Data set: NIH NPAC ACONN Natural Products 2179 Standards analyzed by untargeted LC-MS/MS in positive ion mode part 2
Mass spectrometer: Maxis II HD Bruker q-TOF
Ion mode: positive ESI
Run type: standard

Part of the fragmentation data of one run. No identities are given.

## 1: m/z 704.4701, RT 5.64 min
282.3166:90; 283.3188:14; 298.3113:100; 299.3140:18; 322.3100:4; 324.3300:3; 704.4778:60

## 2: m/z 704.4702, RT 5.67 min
282.3163:84; 283.3188:13; 298.3120:100; 299.3143:12; 322.3109:7; 704.4781:54

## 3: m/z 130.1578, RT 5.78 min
104.0596:10; 118.9650:5; 130.1609:100

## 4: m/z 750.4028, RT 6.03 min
331.1485:2; 387.2109:3; 487.1811:3; 693.3510:17; 694.3612:4; 695.3495:2; 709.3837:100; 710.3880:33; 711.3820:31; 712.3889:4

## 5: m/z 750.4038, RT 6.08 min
147.1165:2; 331.1458:5; 333.0660:3; 387.2108:4; 487.1844:4; 637.2938:2; 653.3289:3; 693.3546:17; 694.3552:6; 695.3542:6; 709.3845:100; 710.3884:37; 711.3848:30; 712.3904:4

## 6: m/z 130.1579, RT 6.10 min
103.0460:5; 115.9673:7; 116.9708:8; 118.9649:13; 130.1616:100

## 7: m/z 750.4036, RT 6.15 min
269.0956:2; 331.1474:3; 471.1558:2; 487.1797:3; 653.3193:2; 693.3543:12; 694.3525:4; 695.3561:5; 709.3837:100; 710.3856:34; 711.3823:28; 712.3945:4

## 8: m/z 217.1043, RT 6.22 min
80.9472:29; 106.0663:5; 112.9493:8; 118.9728:9; 141.0716:9; 158.0820:11; 217.1040:100

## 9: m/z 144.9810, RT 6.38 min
98.9499:6; 121.9668:100; 122.1561:4; 123.9710:5; 131.9571:20; 133.9628:7

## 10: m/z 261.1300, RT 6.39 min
92.9450:8; 121.0645:6; 142.9483:5; 154.9511:11; 158.9582:5; 170.9914:7; 171.9909:6; 176.0045:7; 194.0137:12; 194.0814:5; 201.0441:5; 228.0593:6; 238.8772:6; 261.1316:100

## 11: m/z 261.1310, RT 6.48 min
79.0145:8; 116.9727:9; 121.0622:7; 121.0890:7; 154.9492:10; 155.9549:9; 162.9792:9; 170.9954:25; 188.9989:10; 194.0071:8; 202.8753:7; 228.8925:7; 238.8772:8; 261.1324:100

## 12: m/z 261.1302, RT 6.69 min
74.9371:4; 91.0428:5; 92.9486:6; 110.9547:6; 116.9717:4; 128.0641:6; 132.0594:7; 134.0950:7; 141.9356:4; 146.0717:6; 147.0781:7; 161.0969:5; 170.9910:11; 261.1299:100
